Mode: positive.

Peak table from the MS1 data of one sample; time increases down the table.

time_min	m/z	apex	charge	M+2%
5.74	505.155	3.8e5	-	-
5.74	706.256	2.0e5	-	-
5.74	426.138	1.5e5	-	-
5.74	309.097	1.5e5	-	-
5.74	147.044	1.5e5	-	-
5.74	249.076	1.4e5	-	-
5.74	258.610	1.4e5	-	-
5.74	367.100	9.3e4	-	-
5.74	507.171	8.6e4	-	-
5.74	153.127	7.9e4	-	-
5.74	704.240	7.3e4	-	-
5.74	138.055	6.8e4	-	-
5.74	693.161	6.7e4	-	-
5.74	291.086	6.4e4	-	-
5.77	509.173	3.3e5	1	-
5.77	233.081	2.2e5	-	-
5.77	298.212	1.9e5	-	-
5.77	275.091	1.7e5	-	-
5.77	690.261	1.6e5	-	-
5.77	167.070	1.5e5	-	-
5.77	293.102	1.4e5	-	-
5.77	225.112	1.3e5	-	-
5.77	191.098	1.3e5	-	-
5.77	405.175	1.0e5	1	-
5.77	207.101	1.0e5	-	-
5.77	516.229	8.5e4	-	-
5.77	387.165	8.3e4	-	-
5.77	424.218	6.9e4	-	-
5.77	247.117	6.5e4	-	-
5.77	175.096	6.0e4	-	-
5.77	382.153	4.4e4	-	-
5.77	688.245	3.5e4	-	-
5.77	407.191	3.1e4	-	-
5.77	211.541	3.0e4	-	-
5.79	329.123	4.0e5	-	-
5.79	531.171	1.1e5	-	-
5.79	300.201	1.1e5	-	-
5.79	417.899	1.0e5	3	-
5.79	256.088	9.5e4	-	-
5.79	264.147	8.3e4	-	-
5.79	308.091	6.1e4	-	-
5.79	513.254	5.4e4	-	-
5.79	154.159	2.9e4	-	-
5.82	253.107	3.8e5	-	-
5.82	433.170	2.7e5	-	-
5.82	388.117	1.5e5	-	-
5.82	247.133	1.4e5	-	-
5.82	227.164	1.3e5	-	-
5.82	467.189	1.2e5	-	-
5.82	455.152	8.6e4	-	-
5.82	794.308	8.5e4	1	-
5.82	457.128	8.0e4	-	-
5.82	209.153	6.9e4	-	-
5.82	245.174	6.5e4	-	-
5.82	245.138	5.9e4	-	-
5.82	308.243	4.3e4	-	-
5.82	579.022	3.4e4	-	-
5.85	326.095	2.4e5	-	-
5.85	438.233	2.4e5	-	-
5.85	279.137	1.7e5	-	-
5.85	149.074	1.3e5	-	-
5.85	469.165	7.3e4	-	-
5.85	478.228	5.4e4	-	-
5.88	117.091	3.8e5	-	-
5.88	147.101	1.2e5	-	-
5.88	326.181	1.2e5	-	-
5.88	127.075	8.8e4	-	-
5.88	806.344	7.6e4	-	-
5.88	384.150	5.5e4	-	-
5.88	366.212	5.4e4	-	-
5.88	129.091	5.4e4	-	-
5.91	338.181	3.8e5	-	-
5.91	388.163	3.4e5	-	-
5.91	209.084	2.6e5	-	-
5.91	483.243	2.0e5	1	-
5.91	554.295	1.6e5	2	-
5.91	141.091	1.3e5	-	-
5.91	159.101	1.2e5	-	-
5.91	163.075	1.0e5	-	-
5.91	371.137	9.7e4	-	-
5.91	346.121	8.5e4	-	-
5.91	360.165	7.3e4	-	-
5.91	212.549	5.5e4	-	-
5.91	469.228	3.2e4	-	-
5.94	145.049	4.4e5	-	-
5.94	355.102	2.3e5	1	-
5.94	249.048	2.1e5	-	-
5.94	331.096	1.6e5	-	-
5.94	188.074	1.5e5	-	-
5.94	172.175	1.4e5	2	-
5.94	255.159	1.1e5	-	-
5.94	491.126	9.6e4	-	-
5.94	534.182	8.8e4	-	-
5.94	506.187	8.2e4	-	-
5.94	494.223	7.8e4	-	-
5.94	237.148	6.7e4	-	-
5.94	291.180	6.3e4	-	-
5.94	170.081	5.4e4	-	-
5.94	247.154	4.9e4	-	-
5.94	163.662	4.8e4	-	-
